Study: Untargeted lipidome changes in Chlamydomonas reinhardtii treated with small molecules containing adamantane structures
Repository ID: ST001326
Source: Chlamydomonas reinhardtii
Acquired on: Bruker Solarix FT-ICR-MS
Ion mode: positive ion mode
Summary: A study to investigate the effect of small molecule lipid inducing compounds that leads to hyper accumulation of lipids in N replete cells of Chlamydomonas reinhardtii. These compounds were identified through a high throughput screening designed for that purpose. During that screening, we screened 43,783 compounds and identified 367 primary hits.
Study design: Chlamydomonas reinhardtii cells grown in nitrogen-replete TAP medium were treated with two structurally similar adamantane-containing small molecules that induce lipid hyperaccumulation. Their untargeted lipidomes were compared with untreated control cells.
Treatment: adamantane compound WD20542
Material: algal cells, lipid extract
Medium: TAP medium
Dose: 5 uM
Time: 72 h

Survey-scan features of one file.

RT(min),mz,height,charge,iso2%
20.75,786.570,3.6e6,-,-
20.75,948.529,1.7e6,1,-
20.76,716.503,3.4e6,-,-
20.76,645.093,1.9e6,-,-
20.77,672.513,3.6e6,-,-
20.77,804.567,2.8e6,-,-
20.77,784.504,2.6e6,-,-
20.77,646.075,1.9e6,-,-
20.77,392.264,1.8e6,-,-
20.78,716.528,5.2e6,1,16
20.78,672.482,3.8e6,1,-
20.80,716.452,2.4e6,-,-
20.80,645.522,2.4e6,-,-
20.82,785.552,5.3e6,1,-
20.82,764.485,4.3e6,-,-
20.82,672.499,3.5e6,-,-
20.82,679.455,3.3e6,-,-
20.82,672.440,2.3e6,-,-
20.82,645.997,2.1e6,-,-
20.82,763.986,1.7e6,-,-
20.84,628.463,1.8e6,1,-
20.85,628.484,2.3e6,1,-
20.86,704.447,2.4e6,1,-
20.87,1932.298,5.0e6,-,-
20.87,782.536,3.4e6,-,-
20.87,704.468,2.2e6,1,-
20.91,678.478,3.8e6,-,-
20.91,1924.009,2.9e6,-,-
20.91,190.622,2.4e6,-,-
20.92,1940.676,4.6e6,-,-
20.92,784.562,3.8e6,-,-
20.92,716.550,3.7e6,1,-
20.92,763.329,3.6e6,-,-
20.93,381.266,3.6e6,2,-
20.93,704.492,3.6e6,1,-
20.93,646.115,2.0e6,-,-
20.94,754.510,5.1e6,1,-
20.94,765.461,3.4e6,-,-
20.94,672.526,3.2e6,1,-
20.94,767.339,2.9e6,1,-
20.94,755.487,2.5e6,1,-
20.94,768.459,2.2e6,1,-
20.94,381.290,1.9e6,-,-
20.95,254.173,4.0e6,-,-
20.95,463.329,2.2e6,2,-
20.95,768.408,2.0e6,-,-
20.95,1480.916,1.7e6,-,-
20.96,1940.714,4.5e6,-,-
20.96,308.857,2.7e6,3,-
20.96,628.503,2.6e6,1,-
20.96,308.842,2.5e6,3,-
20.96,764.561,2.1e6,-,-
20.97,926.330,7.0e6,1,19
20.97,1835.024,3.8e6,1,68
20.97,381.784,1.9e6,-,-
20.98,190.622,5.7e6,-,-
20.98,1511.650,2.2e6,-,-
20.98,1671.258,2.1e6,1,-
21.00,835.383,4.0e6,2,-
21.00,583.360,3.5e6,1,-
21.00,381.774,3.1e6,2,-
21.00,1673.693,2.6e6,-,-
21.00,2417.350,2.3e6,-,-
21.00,2044.191,2.2e6,1,-
21.01,762.274,7.2e6,-,-
21.01,803.397,4.8e6,1,-
21.01,152.503,2.2e6,-,-
21.01,835.445,1.8e6,2,-
21.02,502.428,5.1e6,3,-
21.02,754.051,3.6e6,-,-
21.02,2334.878,3.0e6,1,-
21.02,1944.928,2.8e6,-,-
21.02,1961.673,2.7e6,-,-
21.02,1962.185,2.7e6,-,-
21.02,2334.386,2.7e6,1,-
21.02,1961.493,2.5e6,-,-
21.02,2334.134,2.5e6,-,-
21.02,2333.649,2.0e6,-,-
21.02,753.702,2.0e6,2,-
21.03,762.653,5.4e6,-,-
21.03,583.387,3.7e6,1,-
21.03,1511.709,3.1e6,-,-
21.03,762.189,2.8e6,-,-
21.03,2333.909,2.3e6,-,-
21.04,754.533,5.6e6,1,-
21.04,254.196,4.1e6,3,-
21.04,401.736,3.3e6,2,-
21.04,1506.084,2.8e6,-,-
21.05,1932.349,5.0e6,-,-
21.05,762.173,4.2e6,-,-
21.05,762.717,3.8e6,-,-
21.05,381.308,3.2e6,2,-
21.05,1924.052,3.0e6,-,-
21.06,804.455,6.3e6,-,-
21.06,152.505,5.3e6,-,-
21.07,254.833,2.5e6,-,-
21.07,762.806,2.3e6,-,-
21.07,831.568,2.2e6,-,-
21.07,754.995,2.1e6,-,-
21.07,762.864,1.8e6,1,-
21.08,502.378,2.8e6,-,-
21.08,764.260,2.1e6,-,-
21.08,645.260,1.8e6,-,-
21.10,753.327,6.9e6,2,-
21.10,381.203,5.6e6,-,-
21.10,502.304,5.5e6,3,-
21.10,502.284,4.6e6,3,-
21.10,502.592,3.8e6,-,-
21.10,376.723,3.6e6,2,-
21.10,502.355,3.3e6,3,-
21.10,254.513,3.2e6,-,-
21.10,1505.998,3.1e6,-,-
21.10,376.735,3.0e6,2,-
21.10,152.499,2.5e6,-,-
21.10,376.973,2.5e6,-,-
21.10,1511.619,2.3e6,1,64
21.10,376.985,2.0e6,-,-
21.10,1125.683,1.9e6,2,-
21.11,830.535,5.2e6,1,-
21.11,1509.171,4.8e6,-,-
21.11,754.036,3.3e6,-,-
21.11,1505.804,2.5e6,-,-
21.11,152.498,1.7e6,-,-
21.12,2255.186,4.7e6,-,-
21.12,502.323,4.4e6,3,-
21.12,381.785,3.9e6,-,-
21.13,502.259,5.0e6,-,-
21.13,2250.358,4.2e6,-,-
21.13,763.693,2.1e6,-,-
21.14,190.876,6.6e6,-,-
21.14,190.873,5.0e6,-,-
21.14,152.508,3.8e6,-,-
21.14,190.882,3.0e6,-,-
21.14,803.338,2.3e6,-,-
21.14,763.207,2.3e6,1,-
21.14,766.446,2.3e6,-,-
21.14,805.457,2.1e6,-,-
21.14,502.712,2.0e6,-,-
21.14,765.342,2.0e6,-,-
21.15,254.505,7.8e6,-,-
21.15,381.757,7.7e6,-,-
21.15,190.638,6.1e6,-,-
21.15,152.505,5.5e6,-,-
21.15,762.121,2.3e6,-,-
21.15,401.751,2.2e6,-,-
21.15,766.511,1.9e6,-,-
21.15,381.705,1.8e6,-,-
21.15,152.704,1.8e6,-,-
21.16,830.564,4.1e6,-,-
21.16,152.511,2.6e6,-,-
21.16,830.423,1.9e6,1,-
21.16,762.029,1.9e6,-,-
21.16,646.163,1.8e6,-,-
21.17,830.483,5.6e6,1,-
21.18,762.716,3.4e6,-,-
21.18,502.397,1.8e6,3,-
21.18,754.970,1.7e6,-,-
21.20,767.386,4.5e6,1,17
21.20,948.599,2.0e6,1,-
21.21,681.447,2.4e6,-,-
21.22,381.772,3.4e6,-,-
21.22,1511.435,2.9e6,1,61
21.22,950.612,2.8e6,1,-
21.23,764.058,1.9e6,-,-
21.24,254.185,3.4e6,-,-
21.25,681.497,4.1e6,1,-
21.25,680.406,3.6e6,1,-
21.25,1510.703,2.4e6,-,-
21.26,1670.976,3.6e6,1,-
21.26,768.435,2.9e6,-,-
21.27,767.454,4.9e6,-,-
21.27,767.339,3.7e6,1,-
21.27,1924.094,3.1e6,-,-
21.27,706.507,1.9e6,1,-
21.27,383.704,1.7e6,2,-
21.28,798.568,3.3e6,1,-
21.29,767.409,4.8e6,-,-
21.29,796.479,1.9e6,1,-
21.31,796.522,2.6e6,-,-
21.31,1670.766,1.7e6,-,-
21.32,680.449,5.1e6,1,-
21.32,781.522,5.0e6,-,-
21.34,1940.759,4.6e6,-,-
21.34,706.484,2.3e6,-,-
21.35,463.246,3.6e6,2,-
21.35,1944.973,2.9e6,-,-
21.35,706.464,2.2e6,1,-
21.37,952.396,3.6e6,1,21
21.37,952.465,3.1e6,-,-
21.37,953.533,3.0e6,-,-
21.38,952.567,5.3e6,1,23
21.41,1936.587,5.5e6,-,-
21.41,1672.987,2.7e6,1,-
21.41,953.469,1.8e6,-,-
21.42,781.523,5.3e6,1,-
21.42,769.427,5.1e6,1,19
21.42,798.493,4.0e6,-,-
21.42,798.446,3.5e6,-,-
21.42,399.260,1.8e6,2,-
21.42,586.427,1.8e6,-,-
